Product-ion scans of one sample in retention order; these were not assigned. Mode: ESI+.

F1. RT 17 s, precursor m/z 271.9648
214.0067(100) 82.9451(39) 80.9481(32) 104.9926(31) 135.0033(18) 234.9817(13) 271.9649(8) 213.0000(8) 96.9220(7) 116.9926(6)

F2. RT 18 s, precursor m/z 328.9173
80.9481(100) 135.0033(70) 214.0067(39) 203.0533(33) 82.9451(31) 234.9816(26) 271.9648(25) 96.9220(19) 162.0502(11) 212.9998(10)

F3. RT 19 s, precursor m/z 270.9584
80.9481(100) 135.0033(31) 234.9817(27) 82.9451(23) 212.9999(16) 214.0067(13) 104.9925(6)

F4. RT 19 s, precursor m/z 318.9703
203.0532(100) 80.9481(86) 135.0033(66) 82.9451(28) 191.0407(21) 138.9069(18) 194.0229(9) 204.0567(7) 140.9043(7) 174.0142(5)

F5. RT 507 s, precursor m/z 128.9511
87.0042(100) 113.9639(67) 77.9990(9) 96.0094(9) 86.0065(5) 88.9527(5) 111.9685(4)

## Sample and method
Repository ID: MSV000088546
